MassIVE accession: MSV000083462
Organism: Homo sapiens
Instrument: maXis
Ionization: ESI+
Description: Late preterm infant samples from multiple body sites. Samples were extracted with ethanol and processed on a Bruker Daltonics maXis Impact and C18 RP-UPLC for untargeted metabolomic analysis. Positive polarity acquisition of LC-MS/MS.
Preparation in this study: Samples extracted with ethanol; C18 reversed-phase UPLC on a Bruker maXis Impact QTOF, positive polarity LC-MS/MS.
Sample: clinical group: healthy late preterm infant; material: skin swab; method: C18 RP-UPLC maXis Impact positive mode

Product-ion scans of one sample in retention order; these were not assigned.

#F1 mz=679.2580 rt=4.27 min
367.145 39
366.142 234
365.197 36
365.138 999
363.181 32
339.108 29
338.110 115
337.106 472

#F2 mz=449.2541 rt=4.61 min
449.255 642
447.297 999
447.240 393
433.261 117
413.215 181
393.229 112
335.185 345
245.132 105
243.130 145
227.129 591
215.026 161
209.078 163
189.114 232
171.104 179
169.087 101
151.077 95
125.096 206
123.081 170

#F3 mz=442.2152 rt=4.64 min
442.216 999
439.224 150
399.069 113
287.105 114
263.081 181
253.099 117
245.071 167
233.073 175
227.063 132
215.023 116
167.068 132
153.094 129
135.083 145
133.102 142
97.066 148
95.086 126

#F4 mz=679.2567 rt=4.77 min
387.210 36
369.198 42
367.145 28
366.142 231
365.198 31
365.138 999
353.233 26
338.113 102
337.107 507

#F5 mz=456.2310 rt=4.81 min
456.232 999
453.262 78
453.216 126
425.230 55
285.127 100
268.125 148
267.122 573
245.140 259
211.095 506
199.100 53
189.119 121
171.104 66
149.062 88
125.100 126
123.080 64
107.089 52

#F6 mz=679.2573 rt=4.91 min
677.387 20
677.336 30
471.200 55
367.214 23
367.176 20
367.140 24
366.144 245
365.200 22
365.139 999
363.184 21
351.215 42
349.200 25
338.110 103
337.106 563
285.104 23

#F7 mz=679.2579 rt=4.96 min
471.192 36
387.202 32
367.145 38
366.142 222
365.139 999
363.174 24
353.232 57
351.215 63
349.198 24
338.111 106
337.107 474
285.104 57
247.090 21
243.100 21

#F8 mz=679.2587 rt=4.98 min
387.213 30
385.189 21
367.182 26
367.143 43
367.115 24
366.141 259
365.198 28
365.138 999
353.229 44
351.215 70
338.110 118
337.108 514
285.103 47

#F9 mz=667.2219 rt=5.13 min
665.404 71
665.337 48
622.030 66
371.177 44
355.103 39
354.232 42
354.104 226
353.232 73
353.205 34
353.167 29
353.102 999
351.214 75
351.185 54
351.119 30
338.110 91
337.108 712
337.068 57
335.186 33

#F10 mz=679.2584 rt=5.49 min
677.405 31
385.190 107
371.211 22
369.175 31
367.186 49
367.148 53
366.144 220
365.200 36
365.139 999
363.212 29
351.219 50
338.110 107
337.230 31
337.108 517
335.219 26

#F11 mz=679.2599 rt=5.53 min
677.449 37
677.391 42
677.353 33
386.195 34
385.195 109
369.190 28
367.205 27
367.144 21
366.143 297
365.140 999
363.210 21
353.228 26
351.214 37
338.109 106
337.107 570
335.224 24

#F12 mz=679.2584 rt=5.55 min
677.457 30
677.379 43
409.170 20
385.194 81
367.211 29
367.146 47
366.142 215
365.140 999
351.217 28
339.111 24
338.111 139
337.108 524
227.129 20

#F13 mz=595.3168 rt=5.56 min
595.317 999
593.420 134
593.322 173
592.419 341
592.346 74
435.207 46
411.173 51
410.226 62
409.225 75
407.209 114
407.056 61
351.183 56
338.113 54
337.110 171
279.158 79
227.126 60
209.081 153
125.098 55

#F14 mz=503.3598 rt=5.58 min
503.359 999
501.338 80
501.297 79
417.165 33
267.059 32
111.081 28

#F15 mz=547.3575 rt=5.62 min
545.361 246
545.281 89
529.343 61
529.290 64
387.239 125
338.113 210
337.107 999
335.209 50
245.141 54
233.083 131
227.133 70
217.146 48
189.115 78
171.102 70
133.107 54
125.100 49
97.103 49
83.087 47

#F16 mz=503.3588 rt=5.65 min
503.361 999
501.336 143
501.285 89

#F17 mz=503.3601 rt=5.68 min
503.359 999
501.346 160
501.290 84
501.221 36
417.165 34
399.148 39
381.141 28
345.185 32
317.177 29
109.104 29

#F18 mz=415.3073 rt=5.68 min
415.306 999
413.292 133
413.258 64
265.149 52
227.133 51
149.059 56

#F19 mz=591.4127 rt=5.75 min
591.412 999
589.398 222
589.352 98
589.309 141
557.345 57
415.238 85
413.340 63
401.220 56
387.243 100
369.223 57
337.109 115
293.215 61
245.140 91
228.134 57
227.129 257
189.114 80
173.093 44
125.100 129

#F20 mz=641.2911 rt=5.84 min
641.291 999
639.336 146
638.397 66
638.346 68
472.199 75
471.196 440
454.186 160
453.185 737
415.168 171
337.112 90
335.222 109
319.109 74
303.116 61
301.092 81
263.081 269
245.069 130
227.129 563
125.099 93

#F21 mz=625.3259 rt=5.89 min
625.325 83
623.038 263
622.035 999
558.021 38
541.014 24
540.011 110
477.995 48
475.999 27
437.219 24
393.974 23

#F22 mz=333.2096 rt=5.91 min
331.199 33
247.086 29
215.022 38
197.013 34
179.002 23
150.064 110
149.061 999
105.035 303

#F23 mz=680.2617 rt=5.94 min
677.455 33
677.405 22
368.215 30
367.213 84
367.156 40
366.143 220
365.230 44
365.199 75
365.139 999
338.110 123
337.236 23
337.108 571
335.223 44

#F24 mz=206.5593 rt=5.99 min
202.018 64
199.018 67
198.019 74
197.014 897
184.005 66
179.003 437
168.999 130
160.994 186
150.984 167
117.004 97
106.041 66
105.036 999
95.052 309
77.041 87
56.972 66

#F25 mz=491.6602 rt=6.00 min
476.116 80
475.112 297
389.095 87
372.088 25
371.084 123
345.069 33
336.094 23
335.103 122
334.099 999
285.067 88
267.057 58
215.025 105
197.014 56
179.003 37
150.065 61
149.061 533
106.039 28
105.035 299

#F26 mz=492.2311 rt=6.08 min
476.114 70
475.111 240
389.095 97
371.083 110
345.069 34
336.095 26
335.172 28
335.103 105
334.099 999
285.067 75
273.080 28
267.056 63
215.024 98
197.014 49
179.002 32
150.065 54
149.061 542
105.036 289

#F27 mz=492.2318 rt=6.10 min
476.115 72
475.111 280
390.098 26
389.094 84
373.229 29
371.083 137
345.067 43
335.103 91
334.099 999
285.066 92
267.054 46
215.023 87
197.014 72
179.004 35
150.065 57
149.061 565
106.039 24
105.035 314

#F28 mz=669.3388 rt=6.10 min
669.337 200
667.326 31
392.245 65
391.241 303
389.223 22
375.233 30
374.233 152
373.230 999
372.215 20
371.213 101
355.220 94
353.204 30
353.080 87
337.208 23
337.110 34
149.060 23

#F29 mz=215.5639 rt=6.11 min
198.015 99
197.014 999
184.008 89
180.009 80
179.004 711
160.992 320
105.037 656
95.050 240
77.037 79
56.970 123

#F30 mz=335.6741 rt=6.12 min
285.067 103
267.054 63
247.074 31
233.033 27
231.092 29
229.079 32
216.027 42
215.024 678
198.019 49
197.014 285
179.003 172
160.992 79
151.066 40
150.066 416
149.062 999
106.039 126
105.035 819
95.050 52
